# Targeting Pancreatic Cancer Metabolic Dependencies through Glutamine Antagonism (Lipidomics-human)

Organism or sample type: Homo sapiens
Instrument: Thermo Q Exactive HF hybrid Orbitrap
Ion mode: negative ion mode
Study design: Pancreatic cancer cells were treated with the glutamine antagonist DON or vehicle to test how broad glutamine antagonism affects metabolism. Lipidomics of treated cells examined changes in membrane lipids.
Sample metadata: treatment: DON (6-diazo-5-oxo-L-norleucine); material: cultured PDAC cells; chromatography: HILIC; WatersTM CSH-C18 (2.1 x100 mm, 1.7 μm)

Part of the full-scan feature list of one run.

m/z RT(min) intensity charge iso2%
76.9812 9.56 2.8e4 - -
406.9007 9.56 2.5e4 - -
239.0025 9.56 2.2e4 - -
421.0682 9.56 2.1e4 - -
146.9646 9.58 1.2e5 - -
116.9498 9.58 8.0e4 - -
107.0351 9.58 7.4e4 - -
194.9535 9.58 4.9e4 - -
121.4738 9.58 4.7e4 - -
116.9328 9.58 3.2e4 - -
313.9298 9.58 2.9e4 - -
235.9525 9.58 2.7e4 - -
121.4509 9.58 2.7e4 - -
276.0155 9.58 2.2e4 - -
91.0364 9.58 2.2e4 - -
77.7468 9.58 2.2e4 - -
77.7800 9.58 2.1e4 - -
220.0063 9.58 2.0e4 - -
109.0392 9.58 1.9e4 - -
196.9022 9.60 5.8e4 - -
121.5179 9.60 3.8e4 - -
94.9630 9.62 9.6e4 - -
94.9963 9.62 9.4e4 - -
116.9049 9.62 7.6e4 - -
194.8568 9.62 4.7e4 - -
308.0118 9.62 3.1e4 - -
121.4941 9.62 2.5e4 - -
135.0009 9.62 2.2e4 - -
121.5379 9.62 1.9e4 - -
121.5153 9.65 3.4e4 - -
341.9869 9.65 2.7e4 - -
174.9541 9.67 4.3e4 - -
121.5207 9.69 2.8e4 - -
162.9595 9.69 2.7e4 - -
155.9453 9.69 2.4e4 - -
94.9912 9.69 2.2e4 - -
121.4760 9.69 1.9e4 - -
99.9244 9.71 1.0e5 - -
94.9960 9.71 9.3e4 - -
143.9141 9.71 3.6e4 - -
121.5189 9.71 3.1e4 - -
77.7468 9.71 2.3e4 - -
125.8986 9.71 2.0e4 - -
116.9499 9.74 8.1e4 1 -
222.9139 9.74 5.7e4 - -
165.0185 9.74 5.4e4 - -
76.9809 9.74 2.9e4 - -
90.9857 9.74 2.7e4 - -
172.9978 9.74 2.6e4 - -
232.9823 9.76 6.3e4 - -
77.7458 9.78 2.5e4 - -
262.9065 9.78 2.4e4 - -
114.9329 9.80 1.2e5 - -
170.9962 9.80 3.1e4 - -
210.9469 9.80 2.8e4 - -
126.9034 9.80 2.3e4 - -
150.9365 9.80 2.2e4 - -
107.9332 9.80 2.0e4 - -
347.0422 9.82 1.1e5 2 -
96.9761 9.82 9.7e4 - -
134.8932 9.82 3.5e4 - -
121.5160 9.82 2.7e4 - -
77.7673 9.82 2.4e4 - -
76.9570 9.85 1.9e4 - -
367.1039 9.87 1.1e5 1 -
129.0179 9.87 8.6e4 - -
116.9502 9.87 8.2e4 - -
242.0508 9.87 7.2e4 - -
278.9805 9.87 6.1e4 - -
77.9684 9.87 4.1e4 - -
101.0229 9.87 3.6e4 - -
122.9662 9.87 2.7e4 - -
366.1078 9.87 2.2e4 - -
96.9760 9.89 8.4e4 - -
85.0282 9.89 6.6e4 - -
162.9586 9.89 3.2e4 - -
197.8515 9.91 8.1e4 - -
164.0378 9.91 7.1e4 - -
162.9595 9.91 2.9e4 - -
228.9308 9.91 2.5e4 - -
194.9394 9.91 2.4e4 - -
114.9367 9.91 2.4e4 - -
199.8481 9.91 2.3e4 - -
125.8986 9.94 1.1e5 - -
195.8542 9.94 4.5e4 - -
165.0184 9.94 4.4e4 - -
77.7677 9.94 4.4e4 - -
161.0447 9.94 2.9e4 - -
77.7448 9.96 4.5e4 - -
77.7672 9.96 4.2e4 - -
116.9331 9.96 3.9e4 - -
116.9496 9.96 3.9e4 - -
208.9733 9.96 2.9e4 - -
94.9623 9.98 6.6e4 - -
255.8209 9.98 2.7e4 - -
77.7780 9.98 2.7e4 - -
161.0439 9.98 2.4e4 - -
128.9710 9.98 2.2e4 - -
134.9212 10.00 1.2e5 - -
121.4719 10.00 6.3e4 - -
96.9759 10.00 6.2e4 - -
77.7680 10.00 5.0e4 - -
80.9640 10.00 4.1e4 - -
121.4505 10.00 3.4e4 - -
77.7337 10.00 3.0e4 - -
257.8180 10.00 3.0e4 - -
127.8959 10.00 2.9e4 - -
94.9959 10.03 8.2e4 - -
121.5168 10.03 6.9e4 - -
77.7448 10.03 5.4e4 - -
77.7790 10.03 4.4e4 - -
121.4938 10.03 3.7e4 - -
121.5381 10.03 3.7e4 - -
77.7565 10.03 2.0e4 - -
121.4732 10.05 9.2e4 - -
77.7456 10.05 8.3e4 - -
77.7683 10.05 7.1e4 - -
199.8040 10.05 7.0e4 - -
121.4950 10.05 6.5e4 - -
121.5175 10.05 6.5e4 - -
129.0182 10.05 6.3e4 - -
77.7343 10.05 5.1e4 - -
136.8606 10.05 3.5e4 - -
150.8685 10.05 2.8e4 - -
305.0438 10.08 1.2e5 - -
178.8220 10.08 1.1e5 - -
215.0886 10.08 6.2e4 - -
77.7798 10.08 2.8e4 - -
199.0753 10.08 2.6e4 - -
164.0704 10.08 2.5e4 - -
172.2920 10.08 2.2e4 - -
121.4287 10.08 1.9e4 - -
174.7847 10.10 1.1e5 - -
121.4775 10.10 8.6e4 - -
77.7706 10.10 8.2e4 - -
485.9913 10.10 5.5e4 - -
121.5220 10.10 5.5e4 - -
77.7475 10.10 5.4e4 - -
71.0127 10.10 4.1e4 - -
258.9815 10.10 3.4e4 - -
178.8257 10.10 3.4e4 - -
220.7749 10.10 3.2e4 - -
189.0758 10.10 2.0e4 - -
217.0867 10.10 2.0e4 - -
180.9132 10.10 1.9e4 - -
121.4749 10.12 1.1e5 - -
121.4529 10.12 5.5e4 - -
115.0021 10.12 5.2e4 - -
260.9798 10.12 3.5e4 - -
191.0183 10.12 2.7e4 - -
348.0860 10.12 2.7e4 - -
121.5087 10.12 2.6e4 - -
152.8663 10.12 2.4e4 - -
360.0868 10.12 2.2e4 - -
233.1538 10.12 2.1e4 - -
252.8842 10.12 2.1e4 - -
177.8242 10.12 2.0e4 - -
361.0061 10.15 1.2e5 1 -
174.7861 10.15 1.2e5 - -
121.4737 10.15 1.0e5 - -
77.7688 10.15 8.4e4 - -
77.7693 10.15 7.9e4 - -
172.8690 10.15 7.8e4 - -
121.5404 10.15 4.9e4 - -
360.0091 10.15 3.9e4 - -
318.0096 10.15 3.4e4 - -
77.7236 10.15 3.3e4 - -
159.8438 10.15 3.0e4 - -
138.8588 10.15 2.5e4 - -
121.5066 10.15 2.4e4 - -
271.0507 10.15 2.2e4 - -
216.9714 10.15 2.0e4 - -
77.7634 10.15 1.9e4 - -
282.0326 10.17 1.1e5 - -
77.7461 10.17 8.6e4 - -
326.0635 10.17 7.0e4 - -
268.8000 10.17 6.7e4 - -
485.9845 10.17 6.0e4 - -
161.8410 10.17 4.6e4 - -
150.8852 10.17 3.8e4 - -
165.0391 10.17 3.7e4 - -
320.7414 10.17 3.4e4 - -
162.8412 10.17 3.0e4 - -
77.7573 10.17 2.1e4 - -
140.8713 10.17 2.1e4 - -
113.0234 10.17 2.0e4 - -
328.0601 10.17 2.0e4 - -
111.0072 10.17 2.0e4 - -
121.5203 10.20 9.5e4 - -
154.9459 10.20 6.5e4 - -
77.7355 10.20 6.2e4 - -
261.0551 10.20 5.6e4 - -
310.9009 10.20 5.4e4 - -
136.8760 10.20 5.2e4 - -
77.7815 10.20 5.1e4 - -
269.0534 10.20 4.2e4 - -
418.1106 10.20 3.5e4 - -
152.8822 10.20 3.2e4 - -
291.0656 10.20 3.0e4 - -
334.9114 10.20 2.8e4 - -
278.9276 10.20 2.6e4 - -
77.7247 10.20 2.6e4 - -
121.5187 10.22 1.1e5 - -
233.9233 10.22 9.8e4 - -
246.0562 10.22 9.6e4 - -
264.7800 10.22 9.5e4 - -
406.9011 10.22 8.8e4 1 -
289.0686 10.22 7.7e4 - -
234.9202 10.22 7.2e4 - -
160.8408 10.22 7.0e4 - -
275.9341 10.22 6.5e4 - -
138.8736 10.22 6.5e4 - -
364.8880 10.22 6.5e4 - -
292.8904 10.22 6.2e4 - -
155.9104 10.22 5.5e4 - -
92.9432 10.22 5.0e4 - -
346.8898 10.22 4.9e4 - -
270.7971 10.22 4.3e4 - -
266.8030 10.22 4.1e4 - -
268.9005 10.22 3.8e4 - -
164.8389 10.22 3.8e4 - -
96.9859 10.22 3.8e4 - -
366.8845 10.22 3.7e4 - -
94.9408 10.22 3.6e4 - -
96.9761 10.22 3.4e4 - -
248.0531 10.22 3.2e4 - -
78.9578 10.22 3.1e4 - -
254.7696 10.22 3.1e4 - -
243.0558 10.22 3.0e4 - -
152.8706 10.22 3.0e4 - -
245.0767 10.22 2.8e4 - -
379.9080 10.22 2.8e4 - -
245.1133 10.22 2.8e4 - -
83.0238 10.22 2.4e4 - -
320.0756 10.22 2.4e4 - -
282.2510 10.22 2.4e4 - -
302.9271 10.22 2.1e4 - -
290.9046 10.22 2.1e4 - -
173.9565 10.22 2.0e4 - -
208.8443 10.22 2.0e4 - -
434.8919 10.22 1.9e4 - -
128.8992 10.25 1.1e5 - -
241.0585 10.25 1.0e5 - -
306.0754 10.25 9.0e4 - -
77.7472 10.25 7.5e4 - -
202.8273 10.25 6.8e4 - -
252.9407 10.25 6.6e4 - -
92.9105 10.25 5.7e4 - -
94.9071 10.25 4.2e4 - -
96.9511 10.25 4.0e4 - -
74.9607 10.25 3.6e4 - -
169.0977 10.25 3.0e4 - -
254.9373 10.25 2.8e4 - -
348.8873 10.25 2.4e4 - -
236.9271 10.25 2.2e4 - -
77.7586 10.25 2.0e4 - -
204.8244 10.27 1.1e5 - -
77.7463 10.27 8.9e4 - -
197.9569 10.27 8.0e4 - -
260.7859 10.27 7.5e4 - -
380.9041 10.27 7.0e4 - -
335.9009 10.27 6.2e4 - -
77.7806 10.27 5.7e4 - -
256.7661 10.27 5.7e4 - -
234.9300 10.27 5.5e4 - -
440.8703 10.27 4.9e4 1 -
396.8641 10.27 4.9e4 - -
199.9529 10.27 4.6e4 - -
208.9875 10.27 4.4e4 - -
266.7769 10.27 4.4e4 - -
256.2353 10.27 4.2e4 - -
206.8213 10.27 4.1e4 - -
277.9303 10.27 4.0e4 - -
146.8972 10.27 3.0e4 - -
439.8747 10.27 2.8e4 - -
144.8994 10.27 2.8e4 - -
316.9010 10.27 2.7e4 - -
200.9499 10.27 2.4e4 - -
166.8346 10.27 2.2e4 - -
331.0707 10.27 2.1e4 - -
390.8846 10.27 2.1e4 - -
284.0481 10.29 8.9e4 - -
260.9169 10.29 7.6e4 - -
77.7678 10.29 7.2e4 - -
77.7350 10.29 5.5e4 - -
211.9301 10.29 5.4e4 - -
77.7801 10.29 5.2e4 - -
227.2005 10.29 3.5e4 - -
267.0338 10.29 3.2e4 - -
196.0640 10.29 3.1e4 - -
314.7246 10.29 3.0e4 - -
87.0074 10.29 2.9e4 - -
152.8831 10.29 2.7e4 - -
117.0179 10.29 2.7e4 - -
169.0968 10.29 2.6e4 - -
371.0075 10.29 2.1e4 - -
121.5171 10.32 1.1e5 - -
287.9105 10.32 9.6e4 - -
77.7453 10.32 8.9e4 - -
121.4948 10.32 7.2e4 - -
154.9465 10.32 6.2e4 - -
253.2163 10.32 5.8e4 - -
68.9945 10.32 5.4e4 - -
92.9108 10.32 5.2e4 - -
121.4507 10.32 5.2e4 - -
363.0211 10.32 5.0e4 - -
121.5388 10.32 5.0e4 - -
77.7674 10.32 4.9e4 - -
207.0670 10.32 4.6e4 - -
161.8416 10.32 3.5e4 - -
77.7789 10.32 3.3e4 - -
77.7232 10.32 3.2e4 - -
150.8592 10.32 3.1e4 - -
322.7386 10.32 2.7e4 - -
110.9329 10.32 2.5e4 - -
77.7743 10.32 2.3e4 - -
98.0233 10.32 2.3e4 - -
180.0658 10.32 2.2e4 - -
121.4308 10.32 2.2e4 - -
119.9455 10.32 2.2e4 - -
362.0249 10.32 2.1e4 - -
154.8795 10.32 2.1e4 - -
121.5050 10.32 2.0e4 - -
108.9359 10.34 7.4e4 - -
140.9111 10.34 6.6e4 - -
275.0531 10.34 5.6e4 - -
157.9074 10.34 5.3e4 - -
160.8414 10.34 5.2e4 - -
162.8381 10.34 4.7e4 - -
272.8821 10.34 3.7e4 - -
289.9071 10.34 3.7e4 - -
96.9516 10.34 3.4e4 - -
142.9090 10.34 3.3e4 - -
164.8378 10.34 3.3e4 - -
186.8584 10.34 2.4e4 - -
130.8962 10.34 2.3e4 - -
121.4294 10.34 2.2e4 - -
155.9095 10.36 9.3e4 - -
140.9119 10.36 8.6e4 - -
77.7695 10.36 7.7e4 - -
121.4969 10.36 7.3e4 - -
77.7802 10.36 6.5e4 - -
121.5408 10.36 5.9e4 - -
77.7357 10.36 5.1e4 - -
212.9272 10.36 4.2e4 - -
142.9083 10.36 3.5e4 - -
121.5293 10.36 3.4e4 - -
77.7752 10.36 3.2e4 - -
159.8444 10.36 3.2e4 - -
277.0500 10.36 2.9e4 - -
215.0091 10.36 2.6e4 - -
122.0843 10.36 2.5e4 - -
77.7639 10.36 2.4e4 - -
205.0347 10.36 2.3e4 - -
250.8336 10.36 2.1e4 - -
178.8220 10.39 1.1e5 - -
121.4750 10.39 1.1e5 - -
199.8041 10.39 9.2e4 - -
121.5185 10.39 9.1e4 - -
77.7699 10.39 8.6e4 - -
121.4976 10.39 7.1e4 - -
77.7476 10.39 6.6e4 - -
155.8649 10.39 6.2e4 - -
121.5195 10.39 6.2e4 - -
77.7469 10.39 5.5e4 - -
121.4532 10.39 5.5e4 - -
77.7356 10.39 5.4e4 - -
77.7805 10.39 4.4e4 - -
307.0593 10.39 3.6e4 - -
134.0459 10.39 3.6e4 - -
170.3040 10.39 3.1e4 - -
154.8678 10.39 2.9e4 - -
171.3630 10.39 2.9e4 - -
268.9594 10.39 2.7e4 - -
486.1593 10.39 2.7e4 - -
664.1153 10.39 2.5e4 - -
168.3162 10.39 2.3e4 - -
172.2921 10.39 2.2e4 - -
153.8673 10.41 1.1e5 - -
77.7686 10.41 8.9e4 - -
121.4953 10.41 7.5e4 - -
155.8641 10.41 7.3e4 1 23
216.7795 10.41 5.9e4 - -
115.0026 10.41 4.7e4 - -
77.7795 10.41 4.7e4 - -
212.7844 10.41 4.1e4 - -
157.1223 10.41 3.7e4 - -
218.7774 10.41 3.6e4 - -
95.9792 10.41 3.5e4 - -
121.5069 10.41 3.0e4 - -
126.0295 10.41 2.3e4 - -
284.2665 10.41 2.3e4 - -
121.4712 10.43 9.3e4 - -
121.5152 10.43 9.2e4 - -
214.7823 10.43 8.3e4 - -
77.7442 10.43 6.9e4 - -
114.0548 10.43 5.1e4 - -
485.9786 10.43 4.3e4 - -
177.9022 10.43 3.0e4 - -
213.8794 10.43 2.9e4 - -
